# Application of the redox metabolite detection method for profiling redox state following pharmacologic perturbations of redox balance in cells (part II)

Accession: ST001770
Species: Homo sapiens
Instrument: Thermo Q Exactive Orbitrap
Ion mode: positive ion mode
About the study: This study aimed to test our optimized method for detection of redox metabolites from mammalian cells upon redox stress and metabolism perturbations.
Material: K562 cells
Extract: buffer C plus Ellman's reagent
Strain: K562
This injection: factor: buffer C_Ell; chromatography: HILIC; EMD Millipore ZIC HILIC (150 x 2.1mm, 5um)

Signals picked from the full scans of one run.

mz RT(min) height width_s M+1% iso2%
446.069 7.40 1.8e5 26 - -
385.218 7.40 1.7e5 13 - -
496.145 7.40 1.5e5 17 - -
516.164 7.40 1.5e5 9 - -
409.183 7.40 1.3e5 43 - -
236.998 7.40 1.3e5 22 - -
159.149 7.40 1.1e5 50 - -
448.085 7.40 8.3e4 19 - -
367.005 7.40 6.9e4 9 - -
188.101 7.43 1.0e6 15 - -
174.085 7.43 6.8e5 15 - -
263.076 7.43 6.7e5 22 13 -
171.090 7.43 6.5e5 15 - -
145.099 7.43 5.5e5 15 - -
121.065 7.43 5.2e5 15 - -
220.037 7.43 5.1e5 13 - -
118.065 7.43 4.0e5 13 - -
91.054 7.43 2.7e5 11 - -
279.159 7.43 2.1e5 80 - -
191.105 7.43 2.1e5 11 - -
273.107 7.43 1.9e5 24 - -
130.067 7.43 1.6e5 11 - -
174.019 7.43 1.5e5 11 - -
444.149 7.43 1.4e5 9 - -
151.096 7.43 1.4e5 54 - -
205.086 7.43 1.1e5 28 - -
195.101 7.43 1.0e5 54 - -
95.049 7.43 9.9e4 11 - -
137.073 7.43 9.7e4 9 - -
230.095 7.43 8.4e4 9 - -
277.089 7.47 5.7e5 13 - -
182.074 7.47 5.0e5 9 - -
183.078 7.47 4.7e5 15 - -
193.095 7.47 3.4e5 54 - -
172.120 7.47 3.2e5 15 - -
142.096 7.47 2.5e5 13 - -
172.096 7.47 2.5e5 15 - -
175.058 7.47 2.5e5 17 - -
171.074 7.47 2.2e5 13 - -
139.123 7.47 2.0e5 71 - -
